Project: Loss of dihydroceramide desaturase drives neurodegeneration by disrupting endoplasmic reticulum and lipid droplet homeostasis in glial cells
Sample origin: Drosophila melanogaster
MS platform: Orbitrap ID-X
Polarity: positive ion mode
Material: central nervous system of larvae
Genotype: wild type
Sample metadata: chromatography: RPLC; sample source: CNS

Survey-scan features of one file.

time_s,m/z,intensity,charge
782,1004.718,5.3e4,1
782,1053.445,4.9e4,1
782,1031.463,4.9e4,1
783,877.481,5.8e4,1
784,653.463,1.6e5,1
784,675.445,5.3e4,1
785,503.887,1.6e5,2
785,613.470,1.2e5,1
785,1007.769,7.2e4,1
785,829.427,6.4e4,1
786,1006.766,1.0e5,-
789,740.546,7.9e4,1
789,282.906,5.4e4,-
789,758.473,4.4e4,1
789,698.499,8.8e4,1
789,750.504,4.4e4,-
789,670.468,4.0e4,1
792,736.512,4.7e4,1
793,780.479,9.1e4,1
797,376.313,9.8e4,2
797,751.619,2.8e5,1
797,787.596,1.3e5,1
798,877.481,1.3e5,1
798,1031.463,8.9e4,1
798,1053.445,7.8e4,1
798,878.575,2.7e5,1
799,1075.426,4.8e4,-
799,871.466,4.0e4,1
801,750.558,1.0e5,1
801,448.291,7.3e4,-
801,764.574,5.2e4,1
801,708.512,4.8e4,1
805,974.465,5.6e4,1
805,776.520,2.1e5,1
805,724.515,9.0e4,-
807,725.518,5.4e4,1
807,952.484,7.9e4,1
807,766.561,6.2e4,-
807,696.483,3.9e4,1
811,780.478,6.3e4,-
813,960.653,4.5e4,1
813,903.497,1.9e5,1
813,1057.478,1.3e5,1
813,762.528,1.2e5,1
813,1079.460,1.0e5,1
813,897.482,6.9e4,1
813,1101.442,6.6e4,1
813,529.392,6.6e4,-
813,1255.424,4.5e4,1
813,946.637,4.4e4,1
813,1233.442,4.3e4,-
813,709.461,4.4e4,-
815,708.457,1.0e5,-
815,574.450,4.7e4,1
815,678.507,2.9e5,-
815,547.403,5.0e4,1
815,592.461,4.0e4,1
816,730.439,3.8e4,1
817,616.497,4.6e4,-
817,679.510,1.3e5,-
820,642.210,2.7e5,1
820,670.242,5.8e4,1
823,913.454,4.5e4,1
824,1026.421,6.2e4,-
824,1158.421,5.2e4,-
824,885.633,4.2e4,1
824,828.476,2.1e5,1
824,754.562,1.9e5,1
824,829.570,1.8e5,1
824,982.458,1.5e5,1
824,726.530,1.5e5,1
824,711.494,1.3e5,-
824,1004.440,1.2e5,1
824,960.476,9.2e4,1
824,653.441,8.0e4,1
824,822.460,7.9e4,1
824,697.479,7.8e4,1
824,871.617,5.7e4,1
824,804.489,3.9e4,-
826,1417.002,5.9e4,1
826,869.390,4.9e4,1
827,875.406,6.7e4,-
827,1266.989,6.3e4,1
828,492.478,3.1e5,1
828,717.449,5.3e4,1
828,1051.370,4.3e4,1
828,831.442,2.7e5,1
828,677.461,2.7e5,1
828,802.536,1.5e5,1
828,853.424,1.4e5,1
828,460.270,1.1e5,-
828,615.486,1.0e5,-
828,503.887,9.4e4,2
828,1029.388,6.9e4,1
828,762.438,6.3e4,-
828,847.409,6.0e4,1
828,1007.406,5.8e4,1
828,809.461,9.0e4,1
828,573.488,8.2e4,1
828,734.617,6.0e4,1
